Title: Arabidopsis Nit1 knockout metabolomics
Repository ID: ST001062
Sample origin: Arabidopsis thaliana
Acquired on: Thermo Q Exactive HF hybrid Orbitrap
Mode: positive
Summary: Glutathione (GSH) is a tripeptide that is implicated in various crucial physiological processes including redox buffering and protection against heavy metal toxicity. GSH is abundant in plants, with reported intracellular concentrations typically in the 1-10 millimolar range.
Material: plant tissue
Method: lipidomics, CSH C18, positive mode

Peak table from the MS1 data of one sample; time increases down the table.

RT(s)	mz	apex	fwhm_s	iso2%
178	794.5345	1.7e6	4	-
178	300.2900	1.2e6	2	-
178	300.1449	1.0e6	75	-
178	150.3535	8.1e5	2	-
178	328.3214	8.0e5	3	-
178	181.1224	7.6e5	3	-
178	265.2528	7.0e5	2	-
178	150.3574	5.6e5	2	-
178	227.2120	2.2e6	2	-
178	193.1590	2.0e6	2	-
178	430.3643	1.8e6	3	-
178	771.6468	1.8e6	2	-
178	211.1696	1.7e6	3	-
178	778.5106	9.2e5	2	-
178	286.2381	5.9e5	2	-
178	368.3162	5.5e5	2	-
178	487.4475	5.0e5	2	-
178	454.3643	4.7e5	2	-
179	473.4319	2.6e6	2	4
179	208.1699	2.3e6	2	-
179	209.1539	2.1e6	2	-
179	214.0803	1.3e6	49	-
179	250.1781	1.2e6	3	-
179	175.1484	1.0e6	3	-
179	191.1432	9.6e5	2	-
179	173.1327	9.4e5	2	-
179	793.6290	9.0e5	2	-
179	181.1589	8.8e5	2	-
179	163.1482	7.3e5	2	-
179	424.2827	6.1e5	3	-
179	209.1778	5.3e5	2	-
179	245.1750	4.8e5	2	-
179	227.1645	4.8e5	2	-
179	445.3752	4.4e5	3	-
179	221.1752	5.5e5	3	-
179	266.1728	4.8e5	3	-
179	362.3037	4.8e5	2	-
179	1154.0044	2.8e6	2	-
179	455.3350	6.1e5	2	-
179	583.4374	6.0e5	2	-
180	801.4775	2.9e6	4	14
180	466.3745	1.9e6	2	-
180	796.5208	1.9e6	3	17
180	810.5290	1.5e6	4	-
180	975.5660	1.1e6	6	18
180	986.6062	9.6e5	4	18
180	435.2701	7.1e5	3	-
180	248.2374	4.6e5	2	-
180	345.3003	3.5e6	3	4
180	362.3269	2.8e6	3	-
180	327.2897	7.7e5	3	-
180	711.5760	6.2e5	2	-
181	284.2950	2.2e6	2	-
181	792.5185	7.5e5	3	-
181	991.5614	1.0e6	5	19
181	550.3591	6.5e5	6	-
181	544.3643	6.4e5	2	-
181	555.3147	5.2e5	6	-
182	808.4746	4.7e6	2	14
182	402.3219	6.6e5	2	-
182	783.4666	3.0e6	3	-
182	830.4565	1.4e6	3	14
182	778.5106	5.2e5	3	-
183	973.5507	1.2e6	2	-
183	342.3006	9.3e5	3	-
183	715.4041	6.3e5	2	-
183	748.4771	5.6e5	2	-
183	258.0978	4.6e5	168	-
184	796.5518	8.1e5	2	15
184	457.3680	6.4e5	2	-
184	467.2798	5.8e5	2	-
185	1076.9008	4.1e6	3	-
185	509.3456	8.1e5	2	-
185	1082.5730	7.4e5	3	-
185	1084.2292	6.5e5	2	-
185	504.3898	6.1e5	3	-
185	395.2771	4.5e5	2	-
185	311.2372	2.3e6	3	-
186	450.3794	2.4e6	2	-
186	780.5267	1.8e6	2	14
186	607.2922	1.2e6	2	-
186	583.4371	8.8e5	2	-
186	854.5554	6.6e5	4	-
186	325.2208	6.0e5	32	-
186	478.4109	5.7e5	2	-
186	352.3941	5.6e5	2	-
186	422.3843	5.0e5	2	-
186	379.2636	2.2e6	2	-
186	599.4103	1.4e6	4	-
186	415.3421	7.9e5	2	-
186	363.2686	7.7e5	2	43
186	302.1448	6.0e5	9	-
186	433.3528	5.1e5	3	-
187	584.4207	3.3e6	3	-
187	378.3583	5.2e5	2	-
187	557.4139	4.4e5	1	-
187	437.3419	1.9e6	2	-
187	371.4001	4.7e5	2	-
188	363.2513	5.5e5	2	-
188	341.2690	1.3e6	2	-
188	441.3941	3.6e6	2	-
188	481.3867	2.4e6	2	-
188	474.3135	2.2e6	2	-
188	214.1021	1.1e6	12	-
188	300.2899	6.3e5	2	-
189	479.2515	1.6e6	4	-
189	567.4208	1.3e6	2	-
189	754.4664	1.3e6	2	-
189	708.5183	7.5e5	2	-
189	396.3841	7.2e5	3	-
189	788.5434	5.8e5	2	-
189	1072.2359	5.8e5	1	-
189	481.2482	5.7e5	4	-
189	770.5325	5.2e5	2	-
189	405.3192	5.0e5	3	-
189	812.5064	4.5e5	2	-
189	490.4109	4.4e5	3	-
189	140.0683	5.0e5	3	-
190	437.2666	3.8e6	3	-
190	600.4176	3.7e6	5	-
190	783.4659	1.5e6	2	-
190	485.3604	1.1e6	2	-
190	848.5413	7.4e5	2	-
190	483.2632	5.2e5	3	-
190	809.5537	5.0e5	2	-
190	786.5281	4.4e5	3	-
190	479.3521	4.4e5	2	-
190	489.2804	1.3e6	4	-
190	1148.6718	1.3e6	2	-
190	1060.0963	5.0e5	13	-
191	141.0006	3.7e6	26	-
191	444.3686	3.6e6	4	7
191	159.0305	7.5e5	21	-
191	826.5206	1.3e6	2	-
191	844.4966	6.1e5	2	-
191	849.4533	5.8e5	2	-
192	822.5652	2.2e6	4	13
192	426.7911	7.1e5	2	-
192	834.5656	5.6e5	2	-
192	803.4925	5.5e5	3	-
192	262.2531	4.7e5	2	-
192	583.4152	4.8e6	8	-
192	523.3611	2.8e6	2	-
192	518.4057	2.0e6	2	-
192	359.3160	1.3e6	2	-
192	428.7890	1.1e6	4	-
192	420.7913	7.8e5	4	-
192	341.3056	6.7e5	2	-
192	481.3867	6.1e5	2	-
192	150.3535	4.8e5	3	-
192	843.5240	4.4e5	2	-
192	828.4938	1.8e6	2	-
192	604.4357	6.6e5	5	-
192	833.4490	6.5e5	2	-
193	310.3107	2.6e6	3	-
193	784.5125	8.8e5	2	-
193	796.5494	4.1e6	5	-
193	786.4844	3.0e6	3	-
193	301.1412	2.4e6	4	-
193	666.4713	2.2e6	2	-
193	413.2665	1.6e6	4	-
193	722.4763	8.3e5	2	-
193	818.5302	6.7e5	3	-
193	688.4534	6.2e5	2	-
193	325.2208	4.5e5	5	-
194	410.7783	1.2e6	5	-
194	830.5552	1.5e6	3	17
194	441.7965	1.3e6	3	-
194	436.3424	1.3e6	4	-
194	433.7992	1.0e6	3	-
194	975.5663	9.0e5	2	-
194	922.5790	8.2e5	3	-
194	565.4044	5.8e5	3	-
195	806.4573	2.1e6	2	-
195	820.5494	1.9e6	6	-
195	181.1224	1.7e6	3	-
195	190.6195	8.8e5	2	-
195	281.1653	5.7e5	20	-
195	832.5114	5.6e5	2	-
195	190.6251	5.4e5	2	-
195	834.5248	4.9e5	3	-
195	800.4447	4.4e5	1	-
195	813.5128	4.7e6	2	15
195	812.5443	4.5e6	3	10
195	810.5283	3.8e6	2	-
195	829.5084	3.5e6	2	12
195	848.5810	3.5e6	4	17
195	1071.5690	2.4e6	2	-
195	527.3375	1.3e6	2	-
195	792.5177	1.0e6	2	-
195	1077.9117	6.9e5	1	-
195	786.5277	5.3e5	3	-
195	362.3418	4.7e5	2	-
195	794.5339	3.4e6	2	-
195	298.3108	1.4e6	2	-
195	140.0683	9.8e5	1	-
196	808.5560	3.1e6	3	-
196	611.4674	2.7e6	2	-
196	557.4432	2.3e6	2	-
196	773.5195	1.7e6	2	12
